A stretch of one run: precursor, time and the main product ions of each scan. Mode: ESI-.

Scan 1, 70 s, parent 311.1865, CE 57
79.9575: 58; 119.0503: 60; 183.0123: 164; 223.2066: 1000; 249.1855: 69; 267.1965: 838; 293.1761: 101; 311.1896: 668

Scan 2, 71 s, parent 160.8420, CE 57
80.9959: 5; 120.9905: 8; 160.8421: 1000

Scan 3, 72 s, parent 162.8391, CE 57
92.9958: 27; 118.9920: 28; 119.0500: 8; 142.9924: 8; 162.8391: 1000

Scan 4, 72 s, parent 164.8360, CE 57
79.9576: 22; 84.0009: 26; 100.9650: 19; 116.9964: 23; 138.8539: 18; 164.8361: 1000

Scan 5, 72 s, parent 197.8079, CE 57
61.9883: 104; 153.8999: 46; 160.8420: 382; 162.8390: 1000; 197.8080: 940

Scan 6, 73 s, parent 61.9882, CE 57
61.9882: 1000

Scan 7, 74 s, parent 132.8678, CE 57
56.8494: 16; 58.7499: 17; 62.1349: 18; 70.9625: 19; 86.2429: 18; 89.7962: 18; 93.5900: 19; 132.8678: 1000

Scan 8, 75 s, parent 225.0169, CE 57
60.9918: 179; 63.0307: 147; 84.0000: 183; 92.9961: 286; 96.9598: 243; 126.9049: 1000; 178.8341: 233; 183.1952: 197; 204.9895: 372

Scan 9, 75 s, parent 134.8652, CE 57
84.0439: 14; 90.5629: 16; 96.2785: 15; 104.9242: 19; 134.8653: 1000

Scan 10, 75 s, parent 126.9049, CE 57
126.8770: 16; 126.9049: 1000; 126.9271: 19; 126.9388: 5

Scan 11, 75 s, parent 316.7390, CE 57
126.9049: 579; 316.7388: 1000

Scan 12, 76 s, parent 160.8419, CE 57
120.9895: 9; 129.1448: 9; 145.8372: 9; 160.8420: 1000

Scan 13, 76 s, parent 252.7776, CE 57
126.9049: 1000; 252.7777: 406

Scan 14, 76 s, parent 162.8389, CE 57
68.9955: 11; 92.9956: 48; 99.0669: 10; 117.8689: 12; 118.9922: 92; 142.9926: 30; 162.8391: 1000

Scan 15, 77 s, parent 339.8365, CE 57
57.9755: 319; 79.9572: 170; 103.9201: 41; 119.0502: 187; 120.0538: 124; 134.0069: 564; 150.0014: 71; 183.0119: 449; 184.0154: 277; 213.9637: 1000; 311.8438: 62; 339.8365: 285

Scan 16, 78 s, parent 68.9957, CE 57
68.9957: 1000

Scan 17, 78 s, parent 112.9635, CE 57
68.9957: 1000

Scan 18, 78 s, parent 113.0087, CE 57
68.9957: 1000

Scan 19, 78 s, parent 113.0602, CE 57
68.9957: 1000

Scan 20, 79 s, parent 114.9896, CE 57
68.9957: 1000

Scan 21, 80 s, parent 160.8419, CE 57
160.8000: 13; 160.8421: 1000; 160.8757: 14; 161.0014: 18

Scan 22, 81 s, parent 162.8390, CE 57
92.9958: 42; 118.9924: 62; 142.9928: 30; 162.8391: 1000

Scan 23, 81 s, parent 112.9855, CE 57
68.9957: 1000

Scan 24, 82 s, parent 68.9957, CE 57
55.6046: 17; 59.4017: 21; 68.9957: 1000

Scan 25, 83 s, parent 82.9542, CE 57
66.9592: 113; 82.9541: 1000

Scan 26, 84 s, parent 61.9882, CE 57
61.9882: 1000

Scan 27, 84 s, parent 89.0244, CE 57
53.8147: 49; 89.0244: 1000

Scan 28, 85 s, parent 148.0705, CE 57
65.9985: 23; 102.0346: 8; 120.0758: 13; 148.0705: 1000

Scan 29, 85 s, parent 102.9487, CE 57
82.2040: 229; 87.9251: 1000; 100.2862: 220

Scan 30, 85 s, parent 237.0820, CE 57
63.9623: 1000; 79.9577: 161; 97.1361: 102; 116.0535: 167; 189.1150: 246; 222.9203: 149

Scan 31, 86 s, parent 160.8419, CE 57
52.5983: 24; 54.3102: 23; 59.1650: 23; 80.5715: 22; 103.5814: 29; 111.9986: 29; 145.8906: 29; 160.8420: 1000

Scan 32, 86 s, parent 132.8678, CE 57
55.5366: 12; 81.3080: 12; 132.8678: 1000

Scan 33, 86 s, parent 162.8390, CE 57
68.0964: 22; 92.9959: 45; 118.9925: 67; 129.0177: 22; 162.8391: 1000

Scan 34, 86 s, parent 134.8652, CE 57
51.7333: 12; 134.8653: 1000

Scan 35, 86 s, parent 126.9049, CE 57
56.8914: 11; 126.9049: 1000

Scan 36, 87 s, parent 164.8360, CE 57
54.9450: 38; 83.1064: 41; 95.9585: 38; 123.0572: 34; 164.8360: 1000

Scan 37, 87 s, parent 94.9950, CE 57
53.4863: 101; 66.7038: 99; 70.8447: 100; 76.9701: 274; 79.9309: 128; 91.1445: 107; 94.9949: 1000

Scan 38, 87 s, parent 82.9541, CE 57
66.9592: 118; 78.0191: 14; 82.9541: 1000

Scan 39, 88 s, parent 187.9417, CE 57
61.9882: 327; 99.9258: 98; 115.9204: 55; 141.8680: 1000; 159.8786: 554

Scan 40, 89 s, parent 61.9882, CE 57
61.9882: 1000

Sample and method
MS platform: Thermo Q Exactive HF hybrid Orbitrap
Run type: blank
Study: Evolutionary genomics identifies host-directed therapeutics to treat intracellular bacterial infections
